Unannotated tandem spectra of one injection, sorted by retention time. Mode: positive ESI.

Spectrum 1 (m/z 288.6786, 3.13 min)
83.064 4
85.086 3
93.046 5
110.071 100
111.074 7
116.070 17
155.086 4
178.134 43
179.140 5
223.155 47
224.161 7
251.152 8
252.148 5

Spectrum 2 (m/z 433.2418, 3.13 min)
102.055 15
110.071 20
115.080 9
126.056 10
127.085 17
143.118 20
152.073 10
156.077 19
166.059 10
166.084 11
167.081 14
168.078 9
173.127 9
174.066 16
183.149 9
217.080 11
217.141 14
223.153 8
229.157 10
263.138 100
264.146 11
265.141 9

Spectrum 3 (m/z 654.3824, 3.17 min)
169.133 24
183.147 6
197.129 30
200.141 15
211.141 11
213.161 14
214.163 6
217.120 6
229.156 13
244.130 30
245.115 100
263.141 6
279.136 7
281.151 6
308.196 8
310.214 19
314.169 10
330.202 6
409.273 7
427.257 55
428.258 21
441.236 10

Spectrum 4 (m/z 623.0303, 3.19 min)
244.130 9
287.948 4
289.941 7
290.929 5
331.954 7
341.183 9
342.183 5
351.960 8
393.972 20
411.978 4
413.975 13
415.973 17
455.987 17
457.983 5
475.992 24
477.989 42
478.994 4
540.005 95
541.008 11
558.016 29
559.020 4
623.031 100

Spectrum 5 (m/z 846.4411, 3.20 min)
203.100 10
230.113 100
244.125 9
329.180 7
351.150 11
369.165 14
434.229 13
464.238 15
500.263 14
527.282 8
528.283 8
533.292 17
534.298 9
563.302 43
564.309 15
576.349 8
581.312 12
582.313 7
599.333 14
600.340 10
617.340 12
792.416 8

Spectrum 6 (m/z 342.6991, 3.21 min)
86.096 14
133.060 5
183.149 5
185.164 7
197.127 5
211.143 5
213.087 25
215.139 89
216.142 12
230.113 20
243.134 100
244.136 15
340.191 3

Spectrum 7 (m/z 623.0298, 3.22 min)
229.152 3
289.942 4
331.952 7
351.958 4
373.963 4
393.970 12
395.964 4
413.976 9
415.971 9
455.987 15
457.983 4
475.995 16
477.991 36
478.989 4
540.005 75
541.010 8
558.018 27
623.032 100

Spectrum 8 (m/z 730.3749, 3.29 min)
155.081 13
217.133 17
227.110 14
230.116 44
231.117 16
244.133 23
245.114 100
246.110 17
268.136 15
284.124 50
300.158 16
316.152 25
359.219 11
375.235 11
379.200 13
397.202 38
486.268 25
496.274 16
514.285 58
515.289 24
727.400 12
728.397 11

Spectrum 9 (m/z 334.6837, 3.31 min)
86.095 6
125.071 8
139.086 8
141.105 16
142.086 5
156.102 27
157.102 4
167.081 30
183.113 7
183.149 9
184.106 20
195.077 23
201.124 100
202.126 12
212.103 48
213.102 5
229.154 49
230.155 5
239.139 4
264.136 8
267.133 4
309.144 12

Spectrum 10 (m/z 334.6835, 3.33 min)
86.096 15
96.081 7
125.071 15
139.086 6
141.103 21
142.083 5
156.102 26
166.084 7
167.082 39
183.110 9
183.150 15
184.108 34
195.077 24
201.124 100
202.127 18
212.104 48
229.155 44
230.159 9
239.141 13
263.142 7
264.133 5
309.145 20

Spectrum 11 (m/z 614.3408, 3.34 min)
91.054 7
116.071 15
147.076 7
167.082 6
183.117 8
212.097 10
216.127 6
217.130 12
229.111 6
230.117 8
231.107 8
244.127 20
244.167 8
262.123 8
268.174 8
284.132 9
324.172 7
326.220 9
352.213 7
365.169 8
534.233 7
614.344 100

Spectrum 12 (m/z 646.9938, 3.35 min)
195.116 11
212.141 18
217.138 13
226.114 11
230.113 77
244.092 10
245.126 11
266.124 12
323.168 27
331.159 42
340.132 24
343.202 11
395.230 13
425.214 12
428.212 100
429.216 22
447.218 17
453.216 13
510.235 9
644.002 13
644.303 31
645.327 26

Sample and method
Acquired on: maXis
Time: 3 h
Setting: bioreactor
Treatment: Tyrosocholic acid
Project: Bile Acid Bioreactor Samples
Keywords: Bile Acids
